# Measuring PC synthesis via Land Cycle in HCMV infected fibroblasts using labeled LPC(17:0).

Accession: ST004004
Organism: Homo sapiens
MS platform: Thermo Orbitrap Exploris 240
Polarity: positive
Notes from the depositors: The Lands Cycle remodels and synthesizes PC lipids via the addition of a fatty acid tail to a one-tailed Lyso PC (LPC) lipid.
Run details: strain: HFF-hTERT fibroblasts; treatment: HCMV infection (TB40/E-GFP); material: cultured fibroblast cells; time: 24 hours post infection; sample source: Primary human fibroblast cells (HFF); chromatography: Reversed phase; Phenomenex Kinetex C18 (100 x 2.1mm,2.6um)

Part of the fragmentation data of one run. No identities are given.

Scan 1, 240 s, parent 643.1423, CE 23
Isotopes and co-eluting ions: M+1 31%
| m/z | rel. int. |
|---|---|
| 643.1417 | 100 |
| 202.0776 | 19 |
| 261.2011 | 6 |
| 366.8717 | 6 |
| 638.9463 | 6 |
| 73.0769 | 5 |
| 316.9623 | 5 |
| 283.0160 | 5 |
| 173.0979 | 5 |
| 186.2027 | 5 |
| 82.9599 | 5 |

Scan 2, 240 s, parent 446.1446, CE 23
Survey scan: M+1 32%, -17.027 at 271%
| m/z | rel. int. |
|---|---|
| 202.0777 | 100 |
| 162.8516 | 21 |
| 418.9036 | 20 |
| 416.9450 | 17 |
| 118.9645 | 17 |
| 335.1640 | 16 |
| 53.0512 | 16 |

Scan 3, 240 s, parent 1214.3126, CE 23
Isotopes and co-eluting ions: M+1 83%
| m/z | rel. int. |
|---|---|
| 1197.2867 | 100 |
| 193.0497 | 14 |
| 621.1605 | 13 |
| 385.0915 | 13 |
| 577.1346 | 10 |
| 791.1570 | 10 |
| 1198.2855 | 8 |
| 792.1617 | 5 |
| 429.1186 | 5 |
| 202.0778 | 3 |

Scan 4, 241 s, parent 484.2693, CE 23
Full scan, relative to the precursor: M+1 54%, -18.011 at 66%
| m/z | rel. int. |
|---|---|
| 202.0780 | 100 |
| 233.1952 | 23 |
| 196.0351 | 22 |
| 434.8661 | 21 |
| 154.9715 | 20 |
| 77.1125 | 20 |

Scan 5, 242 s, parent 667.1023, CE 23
| m/z | rel. int. |
|---|---|
| 202.0780 | 100 |
| 599.1161 | 62 |
| 172.9883 | 24 |
| 240.8849 | 23 |
| 124.0125 | 21 |
| 242.0448 | 20 |
| 209.8735 | 20 |
| 120.8715 | 19 |

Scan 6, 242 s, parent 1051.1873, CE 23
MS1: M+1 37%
| m/z | rel. int. |
|---|---|
| 983.2007 | 100 |
| 791.1573 | 24 |
| 202.0779 | 17 |
| 984.2127 | 8 |
| 203.0819 | 5 |
| 173.9947 | 5 |
| 599.1146 | 4 |
| 302.1305 | 4 |

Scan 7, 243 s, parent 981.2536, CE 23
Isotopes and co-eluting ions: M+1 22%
| m/z | rel. int. |
|---|---|
| 964.2269 | 100 |
| 193.0495 | 11 |
| 386.0963 | 10 |
| 385.0917 | 8 |
| 202.0780 | 8 |
| 963.2262 | 7 |
| 791.1584 | 7 |
| 387.0983 | 6 |

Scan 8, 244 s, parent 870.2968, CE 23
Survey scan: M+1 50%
| m/z | rel. int. |
|---|---|
| 102.1277 | 100 |
| 202.0779 | 16 |
| 351.0116 | 4 |
| 104.0447 | 4 |
| 198.1234 | 4 |
| 360.6936 | 4 |
| 284.0001 | 4 |
| 413.2989 | 4 |
| 137.8262 | 3 |

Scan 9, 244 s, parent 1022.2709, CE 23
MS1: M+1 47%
| m/z | rel. int. |
|---|---|
| 1005.2451 | 100 |
| 385.0914 | 13 |
| 429.1190 | 9 |
| 202.0781 | 9 |
| 791.1609 | 8 |
| 193.0504 | 8 |
| 1006.2486 | 5 |
| 237.0760 | 5 |
| 961.2145 | 5 |

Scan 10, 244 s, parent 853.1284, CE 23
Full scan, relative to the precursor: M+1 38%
| m/z | rel. int. |
|---|---|
| 853.1279 | 100 |
| 825.1379 | 13 |
| 202.0776 | 11 |
| 602.7114 | 3 |
| 183.9072 | 3 |
| 395.0842 | 3 |
| 577.9026 | 3 |
| 132.9547 | 3 |

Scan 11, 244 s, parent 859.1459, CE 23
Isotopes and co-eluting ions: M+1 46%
| m/z | rel. int. |
|---|---|
| 791.1586 | 100 |
| 202.0782 | 30 |
| 284.7137 | 9 |
| 107.9672 | 9 |
| 707.8569 | 8 |
| 194.9016 | 8 |
| 97.9387 | 8 |
| 594.9195 | 8 |
| 269.1104 | 8 |
| 194.9144 | 7 |
| 198.8079 | 7 |
| 306.1393 | 7 |
| 111.0225 | 7 |
| 157.8367 | 7 |

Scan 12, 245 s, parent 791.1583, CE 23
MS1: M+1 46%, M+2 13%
| m/z | rel. int. |
|---|---|
| 791.1576 | 100 |
